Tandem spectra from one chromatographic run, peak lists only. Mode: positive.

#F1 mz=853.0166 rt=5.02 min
398.2061 19
399.2348 8
706.4391 100
706.6239 7
707.4193 66
707.6008 9
708.3794 22
709.3705 3

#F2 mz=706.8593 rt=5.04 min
380.2502 4
398.1382 33
398.3787 3
399.1325 5
399.3561 2
560.2640 100
560.4608 6
561.2711 37
562.3096 6

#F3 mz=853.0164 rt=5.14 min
335.9278 3
380.2282 3
381.0841 3
398.1891 38
399.1831 5
399.3459 2
517.1161 7
561.2413 4
572.1462 3
626.9276 3
706.3282 100
706.5494 23
707.3724 57
707.5493 12
708.3396 21
708.5975 2
803.1476 4
806.2408 4
811.2106 5
823.1153 3

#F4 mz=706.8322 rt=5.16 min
336.0525 2
350.9904 2
380.0264 11
382.1470 9
398.1522 29
423.9594 4
466.0532 3
560.2549 100
561.2047 26
561.3628 9
562.3344 3
602.3049 3
632.2430 3

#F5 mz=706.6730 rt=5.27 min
239.0515 13
308.7403 22
347.8342 19
380.1154 25
398.1319 33
425.8032 20
440.1459 13
472.8340 19
473.0272 24
492.0532 41
533.9602 18
534.1542 17
545.4861 6
559.3376 24
560.1901 100
560.3931 3
631.2401 33
633.0839 22
640.1478 13
678.9594 30
688.9579 10
689.2115 28

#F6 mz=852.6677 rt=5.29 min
333.8724 18
334.9292 7
399.0222 16
539.0983 12
568.0774 28
569.0953 19
569.4014 7
570.0920 21
570.2330 9
570.7822 16
571.2219 8
573.2151 26
598.1780 8
599.9779 12
601.0847 13
602.7431 12
616.2106 18
617.1220 53
617.3114 28
618.0256 100
618.2755 55
619.1658 62
623.9297 8
633.0845 8
706.3728 43
707.5255 19
712.8341 12
762.5243 8
776.9912 8
805.0532 16
805.3970 22
806.3695 23
820.3031 9
821.9597 16
833.2724 12
834.2408 9

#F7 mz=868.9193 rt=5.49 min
294.7414 6
382.1158 14
522.0624 6
523.9908 6
570.1162 15
571.2324 6
585.0374 100
585.2685 10
585.6423 8
585.9215 23
586.2273 41
587.9290 6
599.8425 5
616.2416 8
631.8970 10
634.2461 10
647.0524 6
701.1165 6
722.4810 14
723.2097 6
804.1476 5
808.4604 9
823.4286 5
836.3975 42
836.8865 9
837.3616 37
837.5178 12
845.6158 10
847.1474 6
850.3492 37
850.5777 22
851.4722 27
852.3976 9
852.8661 11
853.5215 6
860.7615 12

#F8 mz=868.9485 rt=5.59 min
307.7111 20
350.8656 97
400.8329 12
522.1162 39
570.1501 75
570.4051 29
581.1011 14
584.8040 100
585.1420 66
586.3337 27
587.2125 26
633.6458 35
634.3652 16
635.0525 21
657.5218 47
661.6776 22
697.3029 29
718.3663 25
722.4504 35
736.9912 46
746.3657 43
778.3358 43
801.0221 24
804.2858 43
815.2146 16
821.2396 13
825.3989 18
834.1470 63
837.5545 13
840.2724 27
846.9011 24
849.1489 27
850.4050 60
851.3986 96
852.6153 21
860.4905 18

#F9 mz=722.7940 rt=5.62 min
254.2720 39
343.9271 10
360.9577 10
379.0725 5
396.2101 20
421.8250 2
422.9904 28
426.4328 10
449.6782 61
469.1137 15
540.4588 11
558.1768 17
561.9139 40
572.1136 16
576.2452 59
578.3655 84
634.1751 6
635.4454 13
649.2349 5
651.3017 17
658.1779 34
659.0336 20
659.2838 40
661.3030 26
662.0838 33
663.1104 5
665.2740 20
675.9901 21
682.3029 36
690.3912 94
691.2622 90
691.3784 16
692.4583 21
704.2533 100
706.3970 62

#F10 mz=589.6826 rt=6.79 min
259.1783 5
261.1043 5
276.9348 8
279.0521 8
317.1146 7
349.8660 5
383.1142 5
384.0347 8
395.1577 8
397.1199 8
399.1484 15
401.1633 26
409.2077 5
413.1705 20
413.4889 7
414.1470 8
414.4825 5
419.0240 10
428.6801 7
431.1742 18
437.2872 7
441.0581 7
461.2628 5
463.2408 5
491.0529 6
517.2894 21
535.1837 9
535.3818 5
537.2720 7
553.2219 44
553.4396 32
554.2614 28
571.2983 100
571.4505 15
572.1575 15
572.3997 36

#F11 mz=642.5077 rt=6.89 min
233.8971 9
238.8654 11
251.9583 5
276.9909 16
284.9903 13
298.8337 5
328.0281 10
331.0222 6
344.8924 3
347.9754 100
348.8014 5
349.0523 12
349.9908 17
369.1487 19
443.9582 9
489.8653 3
517.3032 15
571.1837 10
600.8333 5
624.1160 8
625.2437 7

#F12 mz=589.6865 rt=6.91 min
277.8655 47
298.1157 76
333.9167 4
335.0840 72
394.8658 57
399.3380 45
431.8663 100
475.2096 81
571.1486 51
571.3645 99

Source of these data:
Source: Fungi
Instrument: amaZon X
Study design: Crude extracts of many fungal strains isolated from plant root endosphere were profiled by UPLC-ESI-MS/MS for chemotaxonomy. Each run is a different strain in pure culture.
Preparation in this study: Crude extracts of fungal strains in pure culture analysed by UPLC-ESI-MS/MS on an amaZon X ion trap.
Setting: root endosphere isolate
Method: UPLC-ESI-MS/MS, amaZon X
Material: crude extract of pure fungal culture
Project: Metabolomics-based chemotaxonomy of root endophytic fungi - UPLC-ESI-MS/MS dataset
